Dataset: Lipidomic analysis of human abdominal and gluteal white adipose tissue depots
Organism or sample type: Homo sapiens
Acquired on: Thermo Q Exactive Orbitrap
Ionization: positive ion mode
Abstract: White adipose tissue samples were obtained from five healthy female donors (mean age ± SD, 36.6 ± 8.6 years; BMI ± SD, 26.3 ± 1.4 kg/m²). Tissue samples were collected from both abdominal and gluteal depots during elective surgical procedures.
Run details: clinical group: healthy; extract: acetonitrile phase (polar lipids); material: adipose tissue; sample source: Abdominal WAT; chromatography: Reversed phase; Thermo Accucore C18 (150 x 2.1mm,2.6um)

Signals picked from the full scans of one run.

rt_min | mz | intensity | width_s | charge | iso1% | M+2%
11.20 | 719.608 | 1.7e5 | 13 | - | - | -
11.20 | 363.229 | 1.5e5 | 86 | - | - | -
11.20 | 371.327 | 1.2e5 | 40 | - | - | -
11.24 | 753.562 | 5.2e5 | 24 | - | - | -
11.24 | 858.600 | 4.8e5 | 29 | 1 | 60 | -
11.24 | 795.070 | 4.6e5 | 13 | - | - | -
11.24 | 760.740 | 2.3e5 | 19 | - | - | -
11.24 | 759.910 | 2.2e5 | 19 | - | - | -
11.24 | 804.059 | 2.0e5 | 11 | - | - | -
11.24 | 598.505 | 1.5e5 | 13 | - | - | -
11.24 | 476.330 | 1.1e5 | 150 | - | - | -
11.29 | 820.582 | 3.8e5 | 37 | - | - | -
11.29 | 917.561 | 2.6e5 | 19 | - | - | -
11.29 | 892.532 | 2.6e5 | 21 | - | - | -
11.29 | 1054.521 | 1.9e5 | 16 | - | - | -
11.33 | 768.079 | 4.7e5 | 11 | - | - | -
11.33 | 759.608 | 1.5e5 | 11 | - | - | -
11.33 | 637.970 | 1.0e5 | 21 | - | - | -
11.33 | 255.160 | 8.4e4 | 1158 | - | - | -
11.38 | 788.516 | 3.1e5 | 11 | - | - | -
11.38 | 639.497 | 1.9e5 | 27 | - | - | -
11.38 | 531.409 | 1.1e5 | 205 | - | - | -
11.42 | 783.606 | 3.1e5 | 19 | - | - | -
11.42 | 781.087 | 2.5e5 | 13 | - | - | -
11.42 | 822.580 | 1.9e5 | 11 | - | - | -
11.42 | 502.375 | 1.2e5 | 780 | - | - | -
11.42 | 690.541 | 1.0e5 | 21 | - | - | -
11.47 | 762.503 | 5.7e5 | 16 | 1 | 55 | -
11.47 | 821.086 | 3.3e5 | 16 | 2 | 118 | -
11.47 | 608.525 | 2.7e5 | 13 | - | - | -
11.47 | 613.481 | 2.3e5 | 11 | - | - | -
11.47 | 804.583 | 2.1e5 | 27 | 1 | 55 | -
11.47 | 830.493 | 1.9e5 | 11 | - | - | -
11.47 | 285.207 | 9.6e4 | 43 | - | - | -
11.51 | 866.540 | 5.0e5 | 19 | - | - | -
11.51 | 944.560 | 4.8e5 | 21 | 1 | 76 | -
11.51 | 706.576 | 3.9e5 | 19 | 1 | 34 | -
11.51 | 688.527 | 2.2e5 | 21 | - | - | -
11.51 | 577.520 | 1.9e5 | 11 | - | - | -
11.51 | 659.482 | 1.5e5 | 67 | - | - | -
